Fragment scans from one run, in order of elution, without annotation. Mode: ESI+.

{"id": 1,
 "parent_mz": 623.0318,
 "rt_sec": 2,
 "mz_array": [331.9523,393.9702,413.9753,415.9719,455.9863,475.9904,477.9886,540.0063,558.0162,623.0316],
 "intensity_array": [13,24,13,12,19,23,37,100,35,91]}

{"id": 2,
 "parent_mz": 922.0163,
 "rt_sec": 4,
 "mz_array": [112.0383,414.9052,621.9333,622.0443],
 "intensity_array": [100,78,80,74]}

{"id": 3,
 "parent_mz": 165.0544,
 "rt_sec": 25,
 "mz_array": [96.0577,103.0527,104.0600,106.0683,110.0325,110.0743,120.0791,121.0664,121.0829,123.0418],
 "intensity_array": [7,88,13,6,6,6,100,12,13,7]}

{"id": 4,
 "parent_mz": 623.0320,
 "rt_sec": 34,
 "mz_array": [331.9532,393.9703,413.9752,455.9873,475.9955,477.9901,540.0065,541.0081,558.0181,623.0314],
 "intensity_array": [12,21,13,19,23,37,100,12,33,96]}

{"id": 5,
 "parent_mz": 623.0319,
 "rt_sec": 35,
 "mz_array": [331.9516,393.9706,413.9747,415.9734,455.9876,475.9940,477.9905,540.0062,558.0172,623.0329],
 "intensity_array": [12,22,15,13,18,24,36,96,32,100]}

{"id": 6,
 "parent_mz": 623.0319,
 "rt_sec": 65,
 "mz_array": [331.9540,393.9695,413.9752,415.9722,455.9854,475.9934,477.9896,540.0060,558.0170,623.0318],
 "intensity_array": [12,23,15,16,20,23,35,100,34,93]}

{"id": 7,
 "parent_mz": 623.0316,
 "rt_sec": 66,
 "mz_array": [393.9713,413.9771,415.9757,455.9874,475.9934,477.9889,540.0052,541.0071,558.0151,623.0303],
 "intensity_array": [24,17,15,24,23,41,100,13,37,87]}

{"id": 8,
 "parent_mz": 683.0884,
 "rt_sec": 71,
 "mz_array": [163.0649,456.8483,477.9945,540.0060,557.9960,559.0261,621.8232,621.8695,622.0246,623.0303],
 "intensity_array": [5,3,5,7,4,3,4,11,100,12]}

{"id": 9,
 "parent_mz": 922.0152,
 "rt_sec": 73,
 "mz_array": [613.0579,719.2637,790.0017,922.0106],
 "intensity_array": [5,5,5,100]}

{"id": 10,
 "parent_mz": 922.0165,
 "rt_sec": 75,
 "mz_array": [288.9708,302.1603,349.2358,556.9590,565.9918,677.9927,789.6820,922.0184],
 "intensity_array": [5,6,6,6,5,5,5,100]}

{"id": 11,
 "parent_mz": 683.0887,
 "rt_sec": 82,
 "mz_array": [505.8717,539.9491,540.0060,621.8603,621.9398,622.0273,623.0374,624.0392],
 "intensity_array": [3,5,10,3,12,100,16,3]}

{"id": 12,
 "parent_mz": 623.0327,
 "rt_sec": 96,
 "mz_array": [393.9701,413.9750,415.9719,455.9856,475.9922,477.9903,540.0056,541.0071,558.0170,623.0300],
 "intensity_array": [24,16,15,18,22,38,100,12,34,87]}

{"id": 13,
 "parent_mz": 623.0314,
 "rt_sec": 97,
 "mz_array": [393.9696,413.9780,415.9722,455.9867,475.9925,477.9891,540.0048,541.0092,558.0168,623.0327],
 "intensity_array": [24,18,13,22,22,40,100,13,36,89]}

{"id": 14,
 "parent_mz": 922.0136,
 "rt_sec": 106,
 "mz_array": [248.0890,299.2035,922.0205],
 "intensity_array": [4,5,100]}

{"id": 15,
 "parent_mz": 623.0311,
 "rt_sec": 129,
 "mz_array": [393.9688,413.9759,415.9742,455.9892,475.9934,477.9897,540.0075,541.0065,558.0182,623.0320],
 "intensity_array": [19,18,14,23,25,42,100,11,31,89]}

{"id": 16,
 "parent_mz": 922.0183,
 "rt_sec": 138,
 "mz_array": [149.0181,301.1534,565.9567,922.0082],
 "intensity_array": [5,6,11,100]}

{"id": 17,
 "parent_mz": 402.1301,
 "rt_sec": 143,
 "mz_array": [125.0132,141.0021,142.0160,163.0312,191.0660,192.0640,193.0527,209.0734,210.0787,211.0715],
 "intensity_array": [44,20,9,11,50,11,18,100,11,21]}

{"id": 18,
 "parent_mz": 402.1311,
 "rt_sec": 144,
 "mz_array": [113.0230,125.0136,127.0109,141.0091,163.0330,191.0602,193.0616,209.0734,210.0781,211.0707],
 "intensity_array": [15,43,20,45,12,65,19,100,12,20]}

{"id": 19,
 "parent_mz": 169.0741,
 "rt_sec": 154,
 "mz_array": [115.0487,116.0274,116.0553,141.0529,142.0705,169.0759],
 "intensity_array": [12,5,4,4,6,100]}

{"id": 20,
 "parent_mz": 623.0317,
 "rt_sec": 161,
 "mz_array": [331.9555,393.9677,413.9781,415.9702,455.9869,475.9945,477.9894,540.0057,558.0151,623.0316],
 "intensity_array": [13,24,16,13,18,23,39,100,31,88]}

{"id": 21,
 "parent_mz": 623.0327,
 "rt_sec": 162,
 "mz_array": [331.9546,393.9711,413.9765,415.9710,455.9883,475.9944,477.9904,540.0068,558.0187,623.0322],
 "intensity_array": [15,21,16,16,25,24,39,100,40,89]}

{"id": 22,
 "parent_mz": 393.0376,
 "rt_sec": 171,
 "mz_array": [227.0665,247.0658,255.0569,260.0430,273.0612,275.0628,293.0705,295.0675,313.0791,314.0834],
 "intensity_array": [8,33,11,9,13,44,48,51,100,20]}

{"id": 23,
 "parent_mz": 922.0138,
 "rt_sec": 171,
 "mz_array": [301.0663,302.0668,335.0600,398.0728,530.9683,922.0101],
 "intensity_array": [13,6,5,4,5,100]}

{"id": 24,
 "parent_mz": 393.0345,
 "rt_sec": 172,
 "mz_array": [227.0682,247.0669,273.0683,275.0619,293.0213,293.0736,294.0767,295.0691,313.0775,314.0855],
 "intensity_array": [9,25,15,31,8,81,11,57,100,20]}

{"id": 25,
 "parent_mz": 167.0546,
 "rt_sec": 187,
 "mz_array": [132.0439,133.0102,149.0430,150.9738,151.0166,151.9828,152.0229,167.0523],
 "intensity_array": [25,38,28,28,100,28,40,86]}

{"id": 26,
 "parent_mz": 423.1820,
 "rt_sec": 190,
 "mz_array": [135.0782,145.0630,161.0580,187.0738,209.0944,215.1044,225.0913,227.1051,228.1079,323.1252],
 "intensity_array": [7,7,7,7,8,19,8,100,19,10]}

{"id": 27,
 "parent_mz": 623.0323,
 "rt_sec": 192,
 "mz_array": [393.9675,413.9743,415.9714,455.9863,475.9939,477.9896,540.0062,541.0106,558.0178,623.0317],
 "intensity_array": [21,16,17,21,25,43,100,14,33,89]}

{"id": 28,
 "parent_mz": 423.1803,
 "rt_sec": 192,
 "mz_array": [121.0651,145.0661,199.1071,215.1036,227.1060,228.1127,253.1180,275.1465,279.1310,295.1349],
 "intensity_array": [6,11,7,18,100,19,8,7,6,7]}

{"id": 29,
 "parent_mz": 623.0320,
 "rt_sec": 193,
 "mz_array": [331.9532,393.9710,413.9745,415.9731,455.9891,475.9959,477.9875,540.0064,558.0189,623.0330],
 "intensity_array": [15,22,15,15,23,22,44,100,35,88]}

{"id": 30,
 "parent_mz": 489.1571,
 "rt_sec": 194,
 "mz_array": [227.0642,227.1082,228.1104,229.1167,247.0664,253.1245,293.0406,293.0684,295.0602,313.0811],
 "intensity_array": [10,100,10,8,7,6,7,10,9,40]}

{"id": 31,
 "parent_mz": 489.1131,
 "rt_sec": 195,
 "mz_array": [167.1035,170.0855,227.1066,275.0646,293.0063,293.0713,295.0713,312.9979,313.0802,314.0853],
 "intensity_array": [9,9,70,9,8,32,16,9,100,10]}

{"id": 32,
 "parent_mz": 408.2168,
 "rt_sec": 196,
 "mz_array": [136.0768,159.0798,195.0861,209.0980,213.0826,227.1054,228.1121,251.1517,253.1215,340.2225],
 "intensity_array": [9,9,7,9,9,100,26,7,11,6]}

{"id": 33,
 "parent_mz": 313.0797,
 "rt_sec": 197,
 "mz_array": [227.0598,247.0675,248.0704,255.0556,273.0664,275.0596,276.0665,293.0724,294.0714,295.0667],
 "intensity_array": [35,100,21,23,21,74,21,73,18,70]}

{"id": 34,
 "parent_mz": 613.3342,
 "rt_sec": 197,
 "mz_array": [136.0654,202.1290,207.0744,212.1251,227.1104,279.0546,371.0722,428.1176,558.0112,613.3423],
 "intensity_array": [4,5,4,3,3,5,3,3,5,100]}

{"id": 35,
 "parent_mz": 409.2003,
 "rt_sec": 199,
 "mz_array": [133.0628,145.0671,184.0643,195.0766,209.0902,227.1057,228.1129,253.1249,277.1538,281.1492],
 "intensity_array": [6,6,6,6,7,100,12,12,7,7]}

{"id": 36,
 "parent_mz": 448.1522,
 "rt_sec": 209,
 "mz_array": [105.0332,106.0374,126.0117,173.1067,174.0916,175.0972,199.1100,201.1021,271.0638,323.1331],
 "intensity_array": [100,8,2,6,67,8,2,12,2,5]}

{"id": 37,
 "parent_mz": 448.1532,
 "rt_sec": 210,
 "mz_array": [104.0477,105.0023,105.0324,106.0371,173.1048,174.0620,174.0923,175.0999,201.1025,327.0902],
 "intensity_array": [6,4,100,7,5,5,69,5,10,3]}

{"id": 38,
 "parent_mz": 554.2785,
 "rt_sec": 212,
 "mz_array": [147.9727,148.0017,375.2241,393.2124,411.2439,429.2652,482.2296,518.2555,519.2531,536.2451],
 "intensity_array": [11,100,11,12,21,11,31,16,12,12]}

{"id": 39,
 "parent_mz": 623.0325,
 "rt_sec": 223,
 "mz_array": [331.9546,393.9711,413.9778,415.9700,455.9884,475.9940,477.9885,540.0062,558.0176,623.0327],
 "intensity_array": [15,23,15,16,20,21,39,100,34,87]}

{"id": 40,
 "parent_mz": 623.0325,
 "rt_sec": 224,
 "mz_array": [331.9536,393.9698,413.9770,415.9718,455.9893,475.9912,477.9897,540.0046,558.0156,623.0322],
 "intensity_array": [12,22,15,14,19,20,36,100,33,91]}

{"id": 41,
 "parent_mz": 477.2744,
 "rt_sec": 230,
 "mz_array": [126.0198,161.1302,163.1121,208.0615,209.1284,213.1619,217.1573,352.2629,353.2717,477.2767],
 "intensity_array": [26,9,10,16,10,9,20,55,15,100]}

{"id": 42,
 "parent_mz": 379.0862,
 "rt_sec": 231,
 "mz_array": [105.0663,107.0469,133.0642,145.0634,159.0788,161.0563,187.0019,235.1143,263.1074,281.1179],
 "intensity_array": [10,38,100,16,16,8,27,10,22,14]}

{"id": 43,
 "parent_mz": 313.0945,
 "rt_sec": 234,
 "mz_array": [125.0023,126.0107,140.9978,144.0212,156.0221,211.0272,224.0126,225.0187,227.1154,255.1095],
 "intensity_array": [100,43,21,16,27,12,43,15,19,10]}

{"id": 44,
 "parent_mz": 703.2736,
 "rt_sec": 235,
 "mz_array": [120.0811,213.0976,337.2499,345.1316,363.0089,363.1283,364.1237,365.1188,377.1427,627.3867],
 "intensity_array": [6,23,5,6,6,100,26,6,11,6]}

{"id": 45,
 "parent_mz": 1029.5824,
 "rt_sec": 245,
 "mz_array": [335.2331,336.2316,460.2508,462.2671,478.2616,480.2793,496.2736,497.2686,498.2818,514.2823],
 "intensity_array": [20,12,26,36,38,63,100,30,24,40]}

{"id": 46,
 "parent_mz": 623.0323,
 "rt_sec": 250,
 "mz_array": [393.9705,413.9775,415.9715,455.9872,475.9945,477.9897,540.0056,541.0115,558.0175,623.0314],
 "intensity_array": [22,15,13,19,20,41,100,13,34,98]}

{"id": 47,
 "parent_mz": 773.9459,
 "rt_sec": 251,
 "mz_array": [337.2507,338.2540,462.2653,463.2687,464.2679,480.2762,481.2795,498.2864,499.2906,516.2974],
 "intensity_array": [17,5,100,29,9,45,13,27,8,11]}

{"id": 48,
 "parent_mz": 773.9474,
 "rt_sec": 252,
 "mz_array": [337.2514,462.2657,463.2689,464.2684,480.2761,481.2796,482.2775,498.2869,499.2895,516.2975],
 "intensity_array": [17,100,29,9,47,14,4,27,9,10]}

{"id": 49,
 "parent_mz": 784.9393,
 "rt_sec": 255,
 "mz_array": [337.2508,462.2664,463.2687,480.2779,481.2835,498.2902,520.2684,538.2786,539.2835,540.2697],
 "intensity_array": [17,96,26,45,15,22,23,100,35,9]}

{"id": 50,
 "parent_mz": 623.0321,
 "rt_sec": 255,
 "mz_array": [393.9706,413.9754,415.9718,455.9882,475.9932,477.9892,540.0062,541.0091,558.0164,623.0307],
 "intensity_array": [24,15,14,20,25,41,98,13,34,100]}

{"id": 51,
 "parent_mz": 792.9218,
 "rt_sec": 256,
 "mz_array": [337.2502,462.2648,463.2717,480.2752,481.2794,498.2861,499.2959,500.2115,516.3065,538.2772],
 "intensity_array": [23,100,34,42,14,21,9,16,10,36]}

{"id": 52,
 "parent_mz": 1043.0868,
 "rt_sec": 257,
 "mz_array": [462.2655,480.2767,498.2866,499.2886,516.2980,517.3067,538.2791,539.2786,1031.5994,1032.6003],
 "intensity_array": [68,52,47,17,56,20,100,34,25,19]}

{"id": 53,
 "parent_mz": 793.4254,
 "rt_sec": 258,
 "mz_array": [337.2549,462.2655,463.2725,464.2711,480.2737,498.2809,516.3036,520.2644,538.2740,560.2626],
 "intensity_array": [19,100,28,16,42,17,19,14,41,22]}

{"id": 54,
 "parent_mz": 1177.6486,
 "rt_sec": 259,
 "mz_array": [462.2647,463.2666,464.2781,465.2858,480.2782,481.2833,482.2843,498.2900,516.3000,517.3094],
 "intensity_array": [100,47,59,19,62,17,28,69,60,22]}

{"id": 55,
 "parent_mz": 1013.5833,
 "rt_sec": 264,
 "mz_array": [337.2509,462.2660,463.2652,464.2733,480.2761,481.2794,498.2870,499.2918,516.3013,520.2650],
 "intensity_array": [18,100,30,7,59,15,25,11,11,11]}

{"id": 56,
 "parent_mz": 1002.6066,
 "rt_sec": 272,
 "mz_array": [339.2680,464.2812,465.2843,466.2826,482.2910,483.2947,500.3020],
 "intensity_array": [3,100,33,9,14,5,3]}

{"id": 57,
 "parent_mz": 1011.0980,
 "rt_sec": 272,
 "mz_array": [464.2811,465.2838,466.2851,482.2913,483.2943,500.3029,504.2776,522.2837,523.2881,524.2896],
 "intensity_array": [100,31,9,43,14,18,9,99,29,10]}

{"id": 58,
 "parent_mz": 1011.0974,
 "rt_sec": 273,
 "mz_array": [464.2813,465.2867,466.2842,482.2925,483.3001,500.3015,522.2854,523.2876,524.2869,999.6042],
 "intensity_array": [100,28,10,44,12,17,98,27,9,8]}

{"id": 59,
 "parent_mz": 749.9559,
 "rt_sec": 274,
 "mz_array": [339.2661,464.2814,465.2830,466.2809,482.2921,483.2974],
 "intensity_array": [4,100,31,9,12,4]}

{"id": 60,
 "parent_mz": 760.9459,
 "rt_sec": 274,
 "mz_array": [464.2802,465.2853,466.2858,482.2909,486.2643,504.2751,505.2824,522.2849,523.2886,524.2847],
 "intensity_array": [100,33,9,17,27,26,6,59,16,8]}

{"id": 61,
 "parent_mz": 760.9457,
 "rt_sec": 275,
 "mz_array": [464.2825,465.2848,466.2839,482.2898,486.2635,487.2662,504.2743,505.2785,522.2853,523.2869],
 "intensity_array": [100,30,10,14,27,6,30,7,62,18]}

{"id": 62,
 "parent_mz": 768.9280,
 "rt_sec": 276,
 "mz_array": [208.0619,339.2642,464.2819,465.2826,466.2824,482.2933,486.2617,502.2310,504.2738,522.2844],
 "intensity_array": [5,8,100,28,9,7,8,7,5,21]}

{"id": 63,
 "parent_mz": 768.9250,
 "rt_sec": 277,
 "mz_array": [339.2672,464.2822,465.2874,466.2803,482.2938,483.2901,486.2628,502.2295,504.2741,522.2881],
 "intensity_array": [8,100,32,9,9,6,6,8,9,23]}

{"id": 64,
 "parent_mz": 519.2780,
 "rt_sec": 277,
 "mz_array": [148.0035,201.1633,208.0649,339.2651,464.2813,465.2869,486.2645,487.2618,502.2302,504.2726],
 "intensity_array": [62,13,12,13,66,25,100,9,31,21]}

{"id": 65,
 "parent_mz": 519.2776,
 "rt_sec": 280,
 "mz_array": [148.0031,201.1620,215.1798,339.2665,464.2809,465.2867,486.2628,487.2663,502.2277,504.2767],
 "intensity_array": [56,12,9,12,51,17,100,8,20,21]}

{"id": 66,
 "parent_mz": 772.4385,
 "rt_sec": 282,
 "mz_array": [339.2724,464.2808,465.2812,466.2870,482.2885,486.2634,502.2285,504.2758,522.2884,523.2913],
 "intensity_array": [10,100,39,19,9,22,9,28,75,28]}

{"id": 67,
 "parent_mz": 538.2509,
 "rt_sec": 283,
 "mz_array": [121.0994,148.0015,187.0853,502.1892,502.2317,520.1724,520.2355,521.2366,522.2689,538.2518],
 "intensity_array": [3,4,4,4,12,5,19,8,4,100]}

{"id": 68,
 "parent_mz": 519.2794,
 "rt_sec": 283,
 "mz_array": [148.0038,208.0632,339.2648,397.2701,464.2818,465.2818,486.2631,487.2678,502.2278,504.2773],
 "intensity_array": [59,9,10,9,52,14,100,9,20,29]}

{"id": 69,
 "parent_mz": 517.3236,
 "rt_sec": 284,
 "mz_array": [126.0205,161.1346,175.1477,201.1650,208.0623,215.1744,339.2682,464.2810,465.2860,502.2342],
 "intensity_array": [32,17,13,40,33,15,27,100,33,41]}

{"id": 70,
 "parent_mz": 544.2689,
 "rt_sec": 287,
 "mz_array": [104.1070,173.1239,215.1815,227.1805,236.1566,256.1742,340.2759,538.2542,542.2392,544.2670],
 "intensity_array": [5,5,5,4,4,5,4,5,5,100]}

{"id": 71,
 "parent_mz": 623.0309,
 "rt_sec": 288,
 "mz_array": [331.9542,393.9683,413.9773,415.9708,455.9856,475.9911,477.9879,540.0065,558.0176,623.0317],
 "intensity_array": [13,24,17,15,20,23,41,100,35,92]}

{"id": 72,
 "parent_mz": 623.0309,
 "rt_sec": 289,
 "mz_array": [393.9687,413.9750,415.9714,455.9862,475.9910,477.9886,540.0037,541.0115,558.0170,623.0311],
 "intensity_array": [25,15,14,23,25,38,100,10,33,94]}

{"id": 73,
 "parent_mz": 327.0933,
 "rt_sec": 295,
 "mz_array": [227.0618,247.0659,248.0718,255.0550,260.0381,273.0649,275.0634,295.0676,307.0880,327.0907],
 "intensity_array": [32,91,17,16,22,17,85,80,100,61]}

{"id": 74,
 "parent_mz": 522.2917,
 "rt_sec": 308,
 "mz_array": [109.0977,148.0027,208.0614,215.1777,427.3117,445.3274,486.2632,487.2639,488.2598,504.2801],
 "intensity_array": [12,100,11,13,19,12,69,35,11,17]}

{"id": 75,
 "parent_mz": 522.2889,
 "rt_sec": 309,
 "mz_array": [148.0036,201.1654,427.2433,427.3112,428.3183,445.3192,486.2635,487.2692,504.2682,505.2752],
 "intensity_array": [100,10,8,58,10,24,73,19,11,9]}

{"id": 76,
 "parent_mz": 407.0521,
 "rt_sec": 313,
 "mz_array": [133.0989,266.0754,295.0683,296.0644,307.0909,321.1382,327.0509,327.0891,328.0972,405.2103],
 "intensity_array": [4,4,100,13,5,4,16,46,19,4]}

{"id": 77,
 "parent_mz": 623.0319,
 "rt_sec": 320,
 "mz_array": [331.9542,393.9706,413.9736,415.9713,455.9862,475.9915,477.9897,540.0061,558.0162,623.0315],
 "intensity_array": [13,24,14,14,21,21,43,100,40,95]}

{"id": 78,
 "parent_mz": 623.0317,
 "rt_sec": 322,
 "mz_array": [393.9709,413.9764,415.9708,455.9873,475.9923,477.9896,540.0070,541.0095,558.0159,623.0314],
 "intensity_array": [19,12,12,17,19,38,97,11,33,100]}

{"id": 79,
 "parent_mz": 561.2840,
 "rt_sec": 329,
 "mz_array": [142.9389,148.0024,184.0749,255.1949,367.3331,383.3082,441.3390,526.2764,528.3081,561.2806],
 "intensity_array": [100,61,13,6,8,7,12,16,71,44]}

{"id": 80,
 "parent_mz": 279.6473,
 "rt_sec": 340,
 "mz_array": [104.1076,124.9995,181.0222,184.0724,185.0770,190.9674,216.9835,228.9758,233.1334,240.0984],
 "intensity_array": [21,13,17,100,10,12,22,9,10,54]}

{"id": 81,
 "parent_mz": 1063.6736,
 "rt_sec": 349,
 "mz_array": [104.1061,184.0726,483.2458,496.3405,518.3148,520.3404,542.3225,544.3433,568.3405,569.3442],
 "intensity_array": [26,100,16,21,12,32,27,22,38,12]}

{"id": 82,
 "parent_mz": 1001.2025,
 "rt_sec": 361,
 "mz_array": [104.1058,184.0729,349.0577,350.0616,367.0692,390.0816,482.3588,483.3645,522.3546,523.3554],
 "intensity_array": [4,5,100,20,4,2,14,3,15,4]}

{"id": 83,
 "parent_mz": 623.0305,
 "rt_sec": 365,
 "mz_array": [331.9550,393.9687,415.9695,455.9861,475.9921,477.9898,540.0056,541.0040,558.0170,623.0313],
 "intensity_array": [12,19,17,23,27,43,100,11,38,96]}

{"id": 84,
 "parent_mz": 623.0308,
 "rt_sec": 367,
 "mz_array": [393.9699,413.9770,415.9678,455.9881,475.9925,477.9884,540.0048,541.0086,558.0171,623.0314],
 "intensity_array": [27,12,13,23,19,42,92,12,27,100]}

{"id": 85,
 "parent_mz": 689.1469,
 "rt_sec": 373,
 "mz_array": [184.0695,349.0558,349.2345,350.0665,351.2553,363.0742,364.0776,365.0755,365.1344,367.0728],
 "intensity_array": [7,58,17,7,7,100,23,7,53,7]}

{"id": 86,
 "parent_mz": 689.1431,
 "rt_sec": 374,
 "mz_array": [184.0753,349.0078,349.0594,363.0755,363.2371,364.0737,365.0758,365.1377,366.1498,367.2171],
 "intensity_array": [21,8,44,100,7,18,10,46,12,13]}

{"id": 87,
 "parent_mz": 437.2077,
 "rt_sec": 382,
 "mz_array": [241.0015,259.0109,271.0753,297.0640,301.1402,315.0743,353.1244,371.1369,409.1917,427.0670],
 "intensity_array": [33,24,34,100,16,32,48,14,36,22]}

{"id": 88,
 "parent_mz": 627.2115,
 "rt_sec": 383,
 "mz_array": [297.0603,301.1407,302.0840,302.1442,303.1291,347.2218,349.0564,350.0555,544.3373,624.0428],
 "intensity_array": [2,100,2,22,2,3,11,4,2,5]}

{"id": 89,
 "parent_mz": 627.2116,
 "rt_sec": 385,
 "mz_array": [184.0723,220.0439,301.1414,302.1415,303.1460,347.2184,349.0572,350.0680,351.2432,624.0374],
 "intensity_array": [3,2,100,20,2,4,14,2,3,8]}

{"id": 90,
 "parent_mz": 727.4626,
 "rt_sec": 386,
 "mz_array": [104.1050,184.0542,184.0771,185.0808,247.2150,301.1420,391.1973,487.2827,546.3507,727.4626],
 "intensity_array": [1,1,2,1,1,1,1,1,1,100]}

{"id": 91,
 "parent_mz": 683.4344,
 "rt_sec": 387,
 "mz_array": [104.1062,184.0689,301.1457,487.2748,546.3540,683.4339],
 "intensity_array": [1,1,1,2,1,100]}

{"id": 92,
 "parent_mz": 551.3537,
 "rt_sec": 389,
 "mz_array": [104.1068,124.9962,184.0726,185.0781,199.0943,303.1403,425.2223,465.2371,489.2883,551.3544],
 "intensity_array": [2,1,20,1,2,1,1,1,1,100]}

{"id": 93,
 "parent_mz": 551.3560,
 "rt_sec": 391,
 "mz_array": [104.1071,124.9982,184.0721,185.0743,301.1432,367.3190,532.3795,551.3550],
 "intensity_array": [15,4,100,6,2,3,2,78]}

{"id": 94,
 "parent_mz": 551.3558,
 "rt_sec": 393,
 "mz_array": [104.1062,124.9968,163.0208,184.0730,185.0746,198.9825,301.1349,303.1484,489.2878,551.3546],
 "intensity_array": [11,3,2,100,6,2,2,2,2,90]}

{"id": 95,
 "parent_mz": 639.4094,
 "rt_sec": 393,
 "mz_array": [156.0853,184.0729,185.0833,199.0929,217.0326,301.1377,315.1568,349.0669,363.2565,639.4147],
 "intensity_array": [3,76,4,4,7,5,5,4,6,100]}

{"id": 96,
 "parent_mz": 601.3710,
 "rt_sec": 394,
 "mz_array": [104.1039,159.1179,181.0042,184.0710,199.0202,217.0295,301.1424,367.3312,368.3244,385.3450],
 "intensity_array": [7,11,8,30,64,100,11,28,10,8]}

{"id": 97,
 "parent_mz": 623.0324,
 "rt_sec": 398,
 "mz_array": [331.9493,393.9727,413.9771,415.9694,455.9839,475.9901,477.9900,540.0064,558.0177,623.0315],
 "intensity_array": [11,25,15,15,23,19,43,97,38,100]}

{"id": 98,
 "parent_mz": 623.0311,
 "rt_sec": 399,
 "mz_array": [331.9522,393.9699,415.9718,455.9883,475.9930,477.9879,540.0070,541.0084,558.0164,623.0317],
 "intensity_array": [12,25,17,24,26,35,100,12,39,94]}

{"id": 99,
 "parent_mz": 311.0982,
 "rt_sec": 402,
 "mz_array": [210.0724,239.0567,259.0699,264.0507,265.0426,277.0722,279.0757,280.0760,291.0966,309.1708],
 "intensity_array": [4,4,8,18,2,3,100,15,3,3]}

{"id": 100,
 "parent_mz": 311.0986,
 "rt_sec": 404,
 "mz_array": [210.0811,257.0689,259.0660,264.0121,264.0517,279.0730,280.0737,281.0750,291.0941,311.0977],
 "intensity_array": [2,3,6,2,12,100,15,4,3,16]}

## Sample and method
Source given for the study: animalia
Acquired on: maXis
Preparation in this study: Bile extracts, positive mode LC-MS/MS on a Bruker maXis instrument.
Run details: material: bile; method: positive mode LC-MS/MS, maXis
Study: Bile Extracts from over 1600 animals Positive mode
